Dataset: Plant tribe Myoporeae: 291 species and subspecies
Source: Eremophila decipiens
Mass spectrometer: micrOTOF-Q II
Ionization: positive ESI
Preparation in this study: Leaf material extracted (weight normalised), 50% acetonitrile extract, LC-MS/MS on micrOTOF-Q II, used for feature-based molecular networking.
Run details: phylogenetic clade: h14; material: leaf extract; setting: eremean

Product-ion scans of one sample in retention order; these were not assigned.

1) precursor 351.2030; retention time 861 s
69.0685/6.6 | 137.0602/5.0 | 163.0392/16.3 | 165.0538/4.8 | 181.0505/13.1 |
182.0813/4.8 | 189.0566/12.4 | 203.0711/100.0 | 204.0746/9.8 | 205.0873/6.7 |
207.0670/4.6 | 217.0858/10.7 | 221.0805/62.5 | 222.0875/9.0 | 231.1022/6.1 |
315.1957/20.0 | 316.1886/7.5 | 333.2118/4.7

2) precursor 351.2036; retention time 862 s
69.0687/3.4 | 163.0382/12.0 | 163.0684/3.5 | 165.0544/7.3 | 181.0493/13.8 |
189.0546/13.6 | 203.0709/100.0 | 204.0736/12.3 | 205.0821/4.9 | 207.0678/9.3 |
217.0862/6.5 | 221.0803/60.3 | 222.0912/5.3 | 231.1102/3.5 | 235.0945/5.3 |
315.1937/17.1 | 316.1986/3.7 | 333.2021/3.3

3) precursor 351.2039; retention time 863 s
69.0691/3.5 | 163.0393/10.5 | 165.0555/6.5 | 177.0901/3.7 | 181.0507/12.6 |
189.0559/12.3 | 203.0706/100.0 | 204.0754/11.2 | 205.0834/3.7 | 207.0667/7.9 |
217.0856/7.2 | 221.0819/61.2 | 222.0867/7.2 | 231.1008/4.1 | 235.0965/4.8 |
315.1968/18.1 | 316.1987/3.3 | 333.2079/3.3

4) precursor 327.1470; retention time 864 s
67.0548/12.3 | 69.0703/23.2 | 83.0123/34.6 | 109.1016/14.7 | 227.0716/25.2 |
227.1072/12.7 | 231.0661/100.0 | 232.0680/16.1 | 241.0875/15.5 | 244.0750/11.6 |
245.0806/34.4 | 253.0863/14.1 | 255.0983/24.4 | 257.0837/24.0 | 267.1396/14.2 |
271.0948/22.9 | 309.1488/13.5 | 311.1583/27.6

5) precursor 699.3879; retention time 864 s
207.0681/2.3 | 221.0818/20.8 | 222.0853/2.5 | 329.1785/2.1 | 331.1924/6.2 |
333.2057/100.0 | 334.2093/18.4 | 335.2083/3.3 | 349.2054/4.7 | 351.2159/42.2 |
352.2240/5.9 | 353.2296/2.1

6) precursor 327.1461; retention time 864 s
69.0702/30.0 | 83.0125/39.5 | 95.0844/12.3 | 225.0932/15.8 | 227.0735/20.0 |
229.0839/11.1 | 231.0651/100.0 | 232.0705/14.8 | 241.0865/18.4 | 243.1019/10.1 |
245.0793/31.0 | 253.0835/20.7 | 255.1015/13.1 | 257.0867/21.3 | 267.1352/11.2 |
271.0985/30.2 | 309.1536/17.7 | 311.1635/20.1

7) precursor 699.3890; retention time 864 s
221.0800/21.5 | 222.0883/2.9 | 315.1994/2.5 | 329.1846/2.4 | 331.1964/6.4 |
333.2081/100.0 | 334.2111/20.5 | 335.2200/2.8 | 349.2015/4.6 | 351.2170/36.4 |
352.2235/8.7 | 353.2175/2.0

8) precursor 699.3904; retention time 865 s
221.0820/19.4 | 222.0814/2.3 | 315.1924/2.0 | 331.1920/5.4 | 333.2068/100.0 |
334.2117/18.5 | 335.2119/3.0 | 349.1996/4.5 | 351.2161/31.2 | 352.2244/5.6

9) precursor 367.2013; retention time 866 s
69.0723/18.3 | 181.0491/8.3 | 193.0458/7.6 | 203.0713/100.0 | 204.0731/12.1 |
207.0650/16.7 | 219.0648/89.6 | 220.0669/11.2 | 221.0815/96.2 | 222.0852/14.2 |
235.0851/10.7 | 237.0796/29.1 | 247.0957/12.2 | 315.1962/13.5 | 331.1901/47.5 |
332.1911/9.0 | 333.2060/15.3 | 349.2057/7.7

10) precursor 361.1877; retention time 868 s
93.0716/71.2 | 94.0745/17.1 | 121.0638/27.3 | 159.0808/8.9 | 187.0746/11.0 |
189.0921/14.9 | 205.0853/13.7 | 207.1015/38.7 | 208.1042/9.8 | 231.0996/11.0 |
232.1148/11.5 | 245.1188/16.2 | 246.1215/10.2 | 271.1609/14.1 | 299.1633/9.1 |
301.1779/20.9 | 329.1735/100.0 | 330.1808/26.7

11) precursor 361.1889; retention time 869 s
93.0695/75.6 | 94.0767/7.8 | 95.0861/6.5 | 121.0651/6.8 | 159.0855/8.1 |
189.0933/6.8 | 207.1012/31.2 | 208.1022/7.3 | 231.1018/12.2 | 233.1184/6.5 |
245.1169/17.2 | 246.1260/9.5 | 271.1310/8.8 | 299.1619/8.9 | 301.1806/44.3 |
302.1811/9.8 | 329.1754/100.0 | 330.1739/20.2

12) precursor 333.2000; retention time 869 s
69.0706/3.0 | 137.0602/4.0 | 163.0381/11.7 | 163.0728/3.0 | 165.0564/6.9 |
175.0778/4.3 | 177.0908/4.3 | 181.0504/3.7 | 189.0553/11.1 | 203.0708/100.0 |
204.0744/12.4 | 205.0858/4.9 | 207.0672/2.6 | 217.0861/6.8 | 221.0809/20.8 |
222.0894/2.4 | 231.1036/5.0 | 315.1958/4.2

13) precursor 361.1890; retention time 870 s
91.0540/5.6 | 93.0700/55.3 | 94.0742/9.6 | 121.0680/6.2 | 189.0878/7.0 |
205.0873/7.1 | 207.1013/22.0 | 208.1048/6.3 | 217.0856/8.4 | 231.1017/10.4 |
232.1089/7.3 | 245.1176/15.0 | 271.1317/8.6 | 299.1664/10.5 | 301.1793/31.0 |
302.1807/10.2 | 329.1773/100.0 | 330.1803/23.1

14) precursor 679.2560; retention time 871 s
221.0820/16.0 | 311.1795/14.3 | 531.1431/15.3 | 598.0429/14.3 | 643.2584/20.0 |
661.2660/100.0 | 662.2607/43.4 | 663.2731/13.8

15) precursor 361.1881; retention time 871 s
93.0703/54.6 | 94.0764/5.8 | 95.0494/5.6 | 121.0649/8.1 | 189.0924/6.6 |
205.0849/6.4 | 207.1022/29.8 | 217.0848/8.4 | 231.1002/11.3 | 232.1044/10.1 |
245.1217/12.0 | 271.1352/11.3 | 299.1615/9.2 | 301.1789/34.1 | 302.1829/7.7 |
329.1761/100.0 | 330.1794/18.7 | 359.1838/6.3

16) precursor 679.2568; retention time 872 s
315.1819/4.5 | 333.1985/6.4 | 531.1298/10.5 | 532.1477/4.4 | 591.2625/5.2 |
643.2554/19.8 | 643.4617/4.3 | 661.2651/100.0 | 662.2714/43.5 | 663.2717/5.5 |
663.4025/4.6

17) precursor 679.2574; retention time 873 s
531.1312/25.5 | 532.1246/10.6 | 533.1254/5.0 | 562.9745/5.5 | 623.4283/4.7 |
643.2529/12.5 | 644.2620/7.3 | 661.2635/100.0 | 662.2703/37.1 | 663.2809/5.3

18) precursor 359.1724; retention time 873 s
91.0545/14.0 | 93.0702/100.0 | 95.0493/19.9 | 121.0656/19.4 | 127.0763/7.3 |
187.0749/8.9 | 189.0913/13.7 | 205.0853/15.7 | 207.1023/37.5 | 217.0852/11.6 |
231.1025/21.6 | 232.1139/12.7 | 243.1055/8.3 | 245.1174/36.7 | 271.1300/15.3 |
299.1667/17.0 | 301.1797/10.2 | 329.1746/28.3

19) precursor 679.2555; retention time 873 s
142.1068/4.4 | 517.1133/5.1 | 531.1356/24.1 | 532.1376/5.4 | 534.2288/4.4 |
643.2618/18.1 | 644.2504/6.5 | 661.2665/100.0 | 662.2667/37.3 | 663.2501/10.0

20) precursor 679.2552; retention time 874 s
469.1017/7.4 | 531.1330/11.3 | 600.4619/7.7 | 643.2526/26.5 | 643.3885/8.0 |
661.2758/100.0 | 662.2653/47.7 | 663.2773/14.3

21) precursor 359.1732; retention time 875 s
91.0550/9.5 | 93.0704/100.0 | 95.0496/19.8 | 121.0664/11.0 | 159.0827/5.5 |
189.0906/13.3 | 205.0873/12.1 | 207.1017/40.0 | 217.0847/20.0 | 231.1021/21.0 |
232.1076/10.8 | 243.1043/7.0 | 245.1172/30.5 | 246.1217/8.2 | 271.1361/9.4 |
281.1496/8.0 | 299.1679/14.6 | 327.1574/11.8

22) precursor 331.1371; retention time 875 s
69.0680/5.9 | 109.1019/5.3 | 137.0594/5.3 | 163.0401/6.9 | 163.0718/8.4 |
165.0559/6.2 | 189.0557/19.1 | 203.0694/100.0 | 205.0848/4.0 | 207.0678/4.9 |
217.0885/12.9 | 221.0805/22.9 | 231.0995/7.3 | 235.0847/6.4 | 256.1054/3.8 |
287.2136/4.0 | 315.1975/8.2 | 315.2750/3.5

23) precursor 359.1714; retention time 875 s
91.0547/10.3 | 93.0700/100.0 | 94.0736/8.7 | 95.0488/17.5 | 121.0646/15.1 |
159.0816/7.7 | 187.0767/10.1 | 189.0919/9.9 | 205.0861/11.1 | 207.1022/38.2 |
217.0860/13.1 | 217.1130/7.6 | 231.1010/17.0 | 232.1091/9.5 | 245.1185/27.2 |
271.1313/13.8 | 299.1635/17.5 | 327.1551/7.8

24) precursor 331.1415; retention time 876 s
69.0680/4.0 | 123.0452/4.9 | 137.0675/4.3 | 163.0422/10.8 | 163.0845/4.5 |
181.0500/6.4 | 189.0579/19.4 | 203.0716/100.0 | 204.0726/4.2 | 207.0630/6.2 |
217.0847/13.5 | 221.0832/15.0 | 229.1378/4.0 | 231.1064/6.5 | 255.1009/7.4 |
256.1038/3.7 | 269.1538/4.5 | 315.1973/10.4

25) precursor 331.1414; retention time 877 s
69.0721/6.9 | 71.0827/5.4 | 163.0394/7.6 | 163.0760/5.8 | 165.0558/10.0 |
181.0662/5.6 | 189.0617/17.9 | 203.0713/100.0 | 204.0896/8.9 | 205.0822/9.4 |
217.0960/8.3 | 221.0828/12.9 | 227.1139/5.5 | 229.0853/10.9 | 231.0994/7.0 |
255.1067/8.0 | 295.1324/6.2 | 315.1958/8.1

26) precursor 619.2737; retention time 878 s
601.2814/100.0

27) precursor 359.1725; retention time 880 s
91.0539/8.0 | 93.0701/100.0 | 94.0737/7.3 | 95.0495/5.8 | 95.0863/4.8 |
121.0652/14.4 | 159.0819/6.0 | 187.0757/6.8 | 189.0906/10.0 | 205.0859/12.7 |
207.1025/29.4 | 208.1030/5.0 | 217.0861/10.9 | 231.1019/14.9 | 243.1016/5.8 |
245.1187/12.7 | 271.1361/9.6 | 299.1644/7.4

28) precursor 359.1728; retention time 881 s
77.0384/5.4 | 91.0550/8.6 | 93.0703/100.0 | 94.0734/6.5 | 95.0489/5.4 |
121.0649/13.6 | 159.0798/7.8 | 187.0760/6.3 | 189.0909/10.4 | 205.0867/13.1 |
207.1024/31.9 | 217.0867/10.4 | 231.1022/13.0 | 232.1073/5.2 | 243.1028/4.9 |
245.1178/13.2 | 271.1335/9.9 | 299.1645/8.3

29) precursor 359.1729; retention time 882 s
91.0542/7.9 | 93.0702/100.0 | 94.0739/6.9 | 95.0491/5.0 | 95.0851/4.6 |
121.0650/13.6 | 159.0810/6.8 | 187.0758/6.6 | 189.0917/9.8 | 205.0867/13.1 |
207.1020/34.8 | 217.0875/9.8 | 231.1020/12.3 | 232.1089/4.5 | 243.1016/5.9 |
245.1177/12.5 | 271.1330/9.4 | 299.1642/7.7

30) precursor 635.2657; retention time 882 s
410.2662/60.9 | 505.1512/100.0 | 617.2576/60.9

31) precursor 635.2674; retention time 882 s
506.1633/39.8 | 506.2644/39.8 | 617.2688/100.0

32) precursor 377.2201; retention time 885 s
147.0816/6.0 | 161.0973/28.1 | 162.0973/3.9 | 175.1129/2.1 | 177.0512/2.5 |
187.0742/7.5 | 191.0694/14.6 | 192.0756/2.2 | 205.0862/100.0 | 206.0905/18.2 |
219.1016/17.2 | 247.0973/5.1 | 261.0998/2.2 | 273.2242/4.0 | 274.2249/2.6 |
299.2009/5.9 | 300.2031/2.2 | 317.2032/2.4

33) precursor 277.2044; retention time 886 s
65.0590/8.2 | 67.0531/26.2 | 69.0698/18.2 | 70.0699/6.3 | 77.0366/18.3 |
79.0546/66.1 | 81.0706/26.6 | 91.0557/14.1 | 92.0565/8.0 | 93.0708/100.0 |
95.0853/14.5 | 105.0731/17.4 | 107.0850/58.7 | 109.1043/21.5 | 121.1005/25.7 |
121.1466/8.5 | 135.1159/30.2 | 149.1355/10.1

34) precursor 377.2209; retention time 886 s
107.0459/2.0 | 121.0650/2.2 | 147.0875/3.7 | 161.0968/24.3 | 162.1000/3.1 |
175.1367/2.4 | 187.0755/8.5 | 191.0706/7.9 | 205.0863/100.0 | 206.0902/13.1 |
219.1023/11.3 | 220.1069/3.2 | 233.0903/2.7 | 247.0923/6.8 | 261.1017/2.6 |
273.2286/3.0 | 299.1953/3.9 | 317.2123/3.2

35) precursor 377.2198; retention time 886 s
147.0856/3.0 | 161.0963/31.1 | 162.1001/2.9 | 187.0772/7.1 | 191.0701/10.9 |
192.0729/3.0 | 203.1037/2.3 | 205.0875/100.0 | 206.0878/13.2 | 219.0994/10.6 |
220.1039/2.1 | 229.1202/3.2 | 243.1361/3.4 | 247.0950/11.2 | 248.1017/3.1 |
273.2193/3.9 | 299.2037/6.7 | 317.2231/2.1

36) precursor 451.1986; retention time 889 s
77.0378/7.0 | 95.0847/5.2 | 105.0345/100.0 | 106.0367/7.9 | 109.1028/16.1 |
189.0562/7.6 | 207.0673/14.7 | 215.0713/5.9 | 221.0789/3.9 | 233.0832/4.9 |
235.1014/7.4 | 255.1050/7.5 | 259.1327/3.9 | 273.1100/5.9 | 311.1636/32.7 |
312.1667/7.3 | 329.1768/14.5 | 330.1718/5.1

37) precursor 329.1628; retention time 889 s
109.1014/18.0 | 187.0803/14.6 | 189.0566/22.8 | 199.1108/14.7 | 203.0701/14.4 |
213.0586/14.2 | 215.0693/9.8 | 227.0713/12.4 | 227.1080/25.3 | 229.1165/10.0 |
233.0807/9.2 | 245.0808/9.0 | 255.1022/100.0 | 256.1030/18.7 | 269.1144/9.1 |
273.1190/10.0 | 311.1657/49.2 | 312.1682/14.8

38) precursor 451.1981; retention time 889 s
77.0380/4.0 | 95.0848/5.3 | 105.0333/100.0 | 106.0353/6.3 | 109.1018/14.0 |
189.0532/7.8 | 207.0639/20.1 | 215.0683/4.9 | 217.0876/5.3 | 221.0826/5.4 |
233.0818/4.3 | 235.0967/3.8 | 255.0997/7.6 | 259.1302/4.2 | 273.1100/7.4 |
311.1642/28.5 | 312.1699/6.2 | 329.1737/8.8

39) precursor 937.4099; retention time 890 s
105.0326/6.8 | 109.1011/5.6 | 207.0658/17.6 | 208.0702/2.2 | 221.0799/2.4 |
235.0974/2.5 | 273.1119/14.5 | 311.1666/6.9 | 329.1752/100.0 | 330.1806/19.7 |
331.1803/4.5 | 341.1044/2.1 | 347.1820/8.2 | 451.2119/40.0 | 452.2128/13.2

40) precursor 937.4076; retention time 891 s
105.0337/5.6 | 109.1019/5.3 | 207.0658/16.9 | 221.0847/3.2 | 233.0794/2.2 |
235.0940/2.9 | 273.1111/15.5 | 274.1135/2.6 | 311.1696/5.1 | 329.1755/100.0 |
330.1807/18.5 | 331.1794/2.4 | 347.1874/6.0 | 451.2128/42.4 | 452.2135/11.7

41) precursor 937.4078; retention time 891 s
105.0325/6.6 | 109.1010/6.7 | 207.0661/17.9 | 208.0720/2.1 | 221.0803/2.7 |
233.0800/3.0 | 235.0957/2.9 | 273.1124/15.8 | 274.1154/3.1 | 311.1606/7.3 |
329.1750/100.0 | 330.1783/23.0 | 331.1817/2.3 | 341.0995/2.1 | 347.1862/7.0 |
451.2109/39.8 | 452.2154/12.4 | 453.2148/2.2

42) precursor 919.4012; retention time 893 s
105.0391/8.5 | 109.1012/10.7 | 207.0639/17.3 | 208.0656/8.7 | 273.1159/25.7 |
287.1320/8.3 | 311.1634/15.4 | 312.1587/8.7 | 329.1725/100.0 | 330.1840/18.6 |
331.1954/8.5 | 347.2085/8.0 | 451.2081/21.2 | 452.2086/15.2 | 657.3315/12.2 |
657.4091/9.4 | 658.3593/9.6 | 675.3459/6.9

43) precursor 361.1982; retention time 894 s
77.0374/7.8 | 93.0700/100.0 | 94.0748/18.2 | 95.0499/9.7 | 95.0842/11.7 |
121.0645/17.7 | 189.0890/15.7 | 199.1170/7.7 | 205.0823/13.2 | 207.1003/38.1 |
208.1018/11.5 | 217.0867/8.3 | 231.0987/28.0 | 232.1058/10.5 | 243.1037/10.6 |
245.1174/20.4 | 301.1815/9.6 | 329.1740/32.0

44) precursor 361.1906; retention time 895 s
91.0546/8.3 | 93.0701/100.0 | 94.0746/10.8 | 95.0869/10.4 | 121.0659/15.0 |
189.0924/8.4 | 205.0868/16.3 | 207.1026/33.5 | 208.1037/8.7 | 217.0853/13.7 |
231.1013/25.5 | 232.1078/13.2 | 245.1175/17.5 | 271.1366/9.4 | 299.1667/10.0 |
301.1781/12.0 | 329.1772/40.5 | 361.1954/15.8

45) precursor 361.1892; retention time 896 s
93.0708/100.0 | 94.0738/12.9 | 95.0860/9.6 | 121.0652/15.2 | 161.0918/8.8 |
187.0794/9.0 | 189.0909/15.7 | 205.0847/14.9 | 207.1017/38.7 | 208.1050/9.8 |
217.0849/11.6 | 231.1006/32.6 | 245.1174/24.7 | 271.1294/9.3 | 283.1631/9.2 |
301.1789/15.0 | 329.1755/63.1 | 330.1770/13.3

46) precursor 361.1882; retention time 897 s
93.0704/100.0 | 94.0736/15.1 | 95.0484/12.1 | 121.0649/10.6 | 187.0780/8.6 |
189.0917/18.8 | 191.1036/9.5 | 205.0852/9.1 | 207.1016/39.4 | 213.0911/9.3 |
217.0902/10.1 | 231.1016/28.1 | 232.1086/13.6 | 245.1173/22.2 | 271.1281/15.0 |
301.1854/18.3 | 329.1758/86.9 | 330.1752/19.1

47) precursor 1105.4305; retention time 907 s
85.0366/4.9 | 163.0392/10.0 | 325.0955/23.4 | 326.0939/8.3 | 471.1529/5.4 |
471.2388/5.9 | 472.1449/4.2 | 599.3655/5.4 | 615.2607/7.6 | 617.3111/100.0 |
618.3107/34.4 | 618.4290/9.3 | 619.3149/5.3 | 635.3116/7.0 | 635.3751/5.5 |
781.5023/4.3 | 941.4456/5.5

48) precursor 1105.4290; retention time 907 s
147.0625/4.8 | 163.0441/10.4 | 309.1026/5.8 | 325.0984/18.4 | 326.0971/5.7 |
359.8889/4.0 | 471.1479/6.0 | 599.3194/5.0 | 600.3041/5.2 | 617.3097/100.0 |
617.5254/4.5 | 618.3101/40.0 | 619.3161/8.2 | 635.3294/7.7 | 635.4692/4.1 |
636.3280/5.4 | 637.4471/4.1 | 941.3882/6.0

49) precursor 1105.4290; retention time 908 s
147.0638/3.5 | 163.0444/5.6 | 309.0953/4.3 | 325.0890/22.5 | 471.1483/8.5 |
472.1579/3.3 | 599.2783/3.7 | 614.7534/3.2 | 617.3110/100.0 | 618.3147/47.1 |
619.3199/5.8 | 635.3180/13.0 | 636.3365/3.9 | 745.3447/3.7 | 763.3798/6.3 |
941.3127/3.2

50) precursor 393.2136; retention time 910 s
203.0694/43.9 | 217.0933/13.2 | 221.0820/100.0 | 231.1060/13.9 | 235.0972/9.5 |
245.0818/26.7 | 245.1559/13.7 | 259.1324/42.7 | 259.1696/16.3 | 263.0922/26.3 |
273.1861/12.9 | 315.1935/97.5 | 316.1980/23.5 | 333.2065/10.8 | 357.2072/28.8 |
358.2159/10.7 | 375.2321/15.6 | 376.2612/32.7

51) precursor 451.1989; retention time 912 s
77.0387/10.0 | 81.0686/4.9 | 105.0335/100.0 | 106.0365/8.4 | 109.1004/21.1 |
189.0611/9.2 | 190.0601/4.8 | 207.0639/24.6 | 215.0677/5.0 | 231.0591/5.2 |
233.0838/5.2 | 247.0962/5.9 | 255.1022/15.3 | 259.0930/4.8 | 273.1145/9.8 |
311.1661/49.7 | 312.1612/8.6 | 329.1819/7.5

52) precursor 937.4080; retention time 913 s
105.0318/6.2 | 109.1036/5.0 | 207.0655/20.3 | 208.0976/3.0 | 221.0801/3.2 |
233.0790/2.8 | 235.0951/4.3 | 261.1110/3.3 | 273.1140/18.2 | 274.1117/3.0 |
285.1886/2.8 | 311.1658/9.4 | 329.1754/100.0 | 330.1790/21.2 | 347.1854/14.7 |
348.1935/3.2 | 451.2115/25.4 | 452.2167/9.0

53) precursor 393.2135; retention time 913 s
203.0716/54.5 | 207.0681/15.2 | 217.0828/12.9 | 221.0814/60.2 | 231.1002/18.8 |
245.0832/35.5 | 245.1508/18.0 | 259.1362/32.5 | 260.1375/9.7 | 263.0922/20.1 |
315.1967/100.0 | 316.2029/17.7 | 333.2066/10.1 | 357.2073/41.3 | 358.2111/11.2 |
375.2130/29.3 | 376.2590/32.3 | 377.2656/10.1

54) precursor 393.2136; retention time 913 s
177.0920/8.7 | 203.0705/50.2 | 205.0849/16.5 | 221.0815/82.1 | 222.0820/13.2 |
231.0986/11.2 | 245.0812/45.9 | 245.1501/23.0 | 259.1362/23.8 | 260.1391/15.3 |
263.0925/31.0 | 273.1787/10.7 | 315.1963/100.0 | 316.2016/24.6 | 333.2108/13.0 |
357.2087/37.5 | 375.2149/30.5 | 376.2553/18.0

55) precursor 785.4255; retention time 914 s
263.0926/11.5 | 264.0974/2.8 | 315.1934/3.9 | 333.2085/17.0 | 334.2092/2.5 |
357.2055/13.0 | 358.2081/3.8 | 358.2483/2.6 | 375.2173/100.0 | 376.2204/19.9 |
377.2340/2.7 | 391.2043/2.3 | 393.2267/25.5 | 394.2312/6.7

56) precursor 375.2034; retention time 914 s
203.0716/45.6 | 204.0811/8.9 | 205.0859/19.0 | 207.0642/13.7 | 217.0846/13.1 |
217.1197/9.7 | 221.0813/60.0 | 231.0984/22.8 | 235.0938/10.3 | 245.0828/100.0 |
246.0892/22.0 | 259.1354/45.8 | 263.0893/23.7 | 273.1756/12.6 | 315.1970/77.9 |
316.1948/23.5 | 357.2007/13.6 | 358.2122/9.6

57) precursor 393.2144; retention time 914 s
203.0704/44.1 | 205.0856/10.3 | 207.0650/9.2 | 217.0901/10.7 | 221.0820/75.4 |
222.0858/7.8 | 231.1016/15.7 | 245.0832/30.9 | 245.1496/14.1 | 259.1352/36.5 |
263.0928/18.9 | 287.2008/8.1 | 315.1960/100.0 | 316.1995/23.5 | 333.2083/7.8 |
357.2036/42.8 | 358.2156/10.8 | 375.2171/21.6

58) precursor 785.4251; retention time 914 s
263.0918/11.6 | 264.0959/2.0 | 315.1918/4.2 | 333.2061/20.0 | 334.2118/3.7 |
357.2032/13.4 | 358.2100/3.0 | 375.2171/100.0 | 376.2219/21.1 | 377.2217/3.5 |
393.2266/28.4 | 394.2315/6.0

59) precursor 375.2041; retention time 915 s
189.0585/19.1 | 201.0930/11.8 | 203.0711/76.0 | 204.0733/12.6 | 205.0955/22.8 |
207.0644/21.0 | 217.0863/27.3 | 221.0809/58.7 | 231.1033/27.3 | 245.0797/97.3 |
246.0902/23.3 | 259.1301/42.0 | 263.0953/20.9 | 287.2011/12.4 | 297.1839/11.2 |
315.1947/100.0 | 316.2008/30.7 | 357.2034/46.2

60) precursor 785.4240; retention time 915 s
263.0918/13.8 | 315.1944/3.7 | 333.2077/17.8 | 334.2094/3.0 | 357.2065/12.7 |
358.2074/2.6 | 375.2176/100.0 | 376.2196/23.8 | 377.2226/3.1 | 393.2270/27.0 |
394.2303/5.6

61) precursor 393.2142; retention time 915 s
203.0713/38.2 | 205.0845/10.7 | 217.0860/13.7 | 221.0811/76.4 | 222.0864/9.1 |
231.1036/10.9 | 245.0804/35.5 | 245.1140/25.1 | 245.1481/14.9 | 259.1321/37.2 |
263.0923/22.4 | 273.1842/9.9 | 315.1960/100.0 | 316.1985/24.6 | 333.2062/9.3 |
357.2066/44.8 | 358.2117/10.6 | 375.2186/23.6

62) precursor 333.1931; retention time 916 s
71.0838/7.1 | 159.0823/6.4 | 163.0417/6.3 | 176.0796/4.6 | 181.1001/4.6 |
189.0573/17.0 | 190.0612/7.1 | 203.0700/100.0 | 204.0731/11.4 | 205.0799/10.3 |
207.0671/15.2 | 208.0665/5.7 | 217.0863/9.6 | 221.0803/59.0 | 288.2423/5.1 |
315.2096/11.7 | 316.1982/9.9 | 316.2388/4.7

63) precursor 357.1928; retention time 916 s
163.0769/16.4 | 171.0847/17.6 | 177.0554/22.9 | 177.0908/26.1 | 189.0923/30.8 |
191.1033/17.4 | 203.1051/23.7 | 205.0888/53.2 | 217.0901/31.0 | 231.1050/28.6 |
231.1422/47.8 | 233.1193/17.8 | 245.1495/81.6 | 259.1317/100.0 | 260.1326/19.7 |
287.2022/17.9 | 297.1871/20.0 | 315.1971/58.3

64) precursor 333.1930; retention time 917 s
71.0851/4.5 | 85.0951/5.5 | 147.1349/5.2 | 163.0347/6.5 | 177.0432/4.2 |
177.0857/9.7 | 181.0498/4.9 | 189.0546/21.6 | 203.0720/100.0 | 204.0743/17.8 |
207.0678/14.3 | 217.0828/5.9 | 221.0824/47.6 | 222.0845/6.7 | 231.1050/8.5 |
263.1072/4.5 | 315.1896/22.4 | 316.1962/4.4

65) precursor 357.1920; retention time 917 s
175.0733/21.8 | 177.0576/30.5 | 177.0852/16.9 | 189.0909/23.5 | 191.0722/26.8 |
203.0743/22.1 | 205.0862/73.8 | 217.0873/23.6 | 219.0980/18.5 | 231.1071/30.5 |
231.1349/33.9 | 245.1184/74.9 | 245.1497/65.3 | 259.1363/100.0 | 287.1973/17.3 |
297.1749/16.1 | 315.1934/60.7 | 316.2033/21.3

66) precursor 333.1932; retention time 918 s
69.0697/4.2 | 81.0933/4.6 | 91.0602/4.3 | 163.0389/8.4 | 175.0718/5.0 |
189.0529/17.0 | 203.0707/100.0 | 204.0751/10.5 | 207.0648/14.6 | 208.0701/4.3 |
217.0847/5.8 | 221.0786/56.4 | 222.0822/5.3 | 235.0988/7.4 | 259.1300/8.4 |
287.2126/4.5 | 315.2009/14.6 | 315.3263/5.0

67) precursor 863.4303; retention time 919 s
207.0652/9.9 | 221.0823/3.7 | 263.0938/11.6 | 315.1879/4.5 | 316.2110/3.5 |
331.1952/7.3 | 333.2033/19.7 | 334.2167/2.8 | 349.2018/19.5 | 350.2044/3.2 |
357.2078/12.5 | 358.2495/2.6 | 375.2179/100.0 | 376.2140/21.9 | 377.2276/3.6 |
393.2250/33.0 | 394.2261/10.8 | 465.2641/3.5

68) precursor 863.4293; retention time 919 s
207.0667/7.0 | 223.1298/2.0 | 263.0925/6.7 | 264.0932/3.9 | 315.1972/5.0 |
331.2006/2.1 | 333.2054/17.0 | 334.2044/2.9 | 349.2034/19.5 | 350.2014/6.0 |
357.2122/10.4 | 375.2178/100.0 | 376.2196/29.5 | 393.2289/35.5 | 394.2278/15.0 |
546.8969/2.1

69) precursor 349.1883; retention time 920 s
69.0737/12.6 | 187.0376/11.9 | 189.0574/100.0 | 190.0537/17.0 | 201.0552/24.8 |
201.0888/10.9 | 203.0724/75.0 | 204.0707/12.9 | 207.0643/61.7 | 208.0688/16.4 |
215.0649/15.7 | 221.0798/53.6 | 222.0844/12.0 | 229.0928/12.6 | 243.1034/12.0 |
257.1252/14.5 | 313.1836/13.1 | 331.1883/12.7

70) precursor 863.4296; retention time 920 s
207.0678/5.8 | 263.0914/8.4 | 315.1954/2.3 | 331.1901/4.8 | 333.2074/15.2 |
349.2033/16.7 | 350.2059/4.3 | 357.2038/11.8 | 358.2015/3.1 | 375.2183/100.0 |
375.3711/2.9 | 376.2200/34.6 | 377.2210/3.8 | 393.2296/33.8 | 394.2343/6.6 |
395.2404/2.3

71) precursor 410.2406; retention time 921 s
203.0680/15.8 | 221.0818/68.1 | 222.0910/8.7 | 245.0813/17.7 | 245.1125/15.7 |
245.1519/9.8 | 259.1323/17.4 | 263.0929/45.0 | 273.1843/9.5 | 287.1933/8.1 |
315.1947/100.0 | 316.2004/21.4 | 333.2084/19.6 | 334.2107/7.0 | 357.2057/96.0 |
358.2147/23.4 | 375.2152/32.2 | 376.2165/10.0

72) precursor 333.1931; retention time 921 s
175.0363/9.4 | 177.0686/6.1 | 189.0551/35.4 | 201.0623/7.6 | 203.0714/100.0 |
204.0749/18.2 | 207.0676/14.5 | 215.1413/7.7 | 217.0823/11.6 | 221.0808/59.5 |
222.0844/11.2 | 231.1006/6.0 | 231.1475/5.9 | 235.0912/7.3 | 255.1095/9.3 |
259.1370/10.7 | 315.1942/17.1 | 316.1969/7.0

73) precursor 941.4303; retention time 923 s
207.0655/40.2 | 208.0693/7.3 | 331.1850/10.9 | 332.1961/4.7 | 349.2008/100.0 |
349.3849/3.6 | 350.2032/13.1 | 351.2357/4.3 | 527.3813/3.7

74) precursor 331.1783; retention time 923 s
173.0934/6.3 | 189.0552/33.7 | 192.0717/6.2 | 201.0492/9.9 | 203.0711/100.0 |
204.0726/10.5 | 207.0577/8.6 | 211.1205/9.9 | 213.0814/7.1 | 217.0812/25.9 |
221.0788/46.6 | 221.1225/8.7 | 247.0924/6.4 | 255.1000/10.3 | 257.1002/6.7 |
285.1717/6.1 | 311.1661/9.1 | 315.1880/14.8
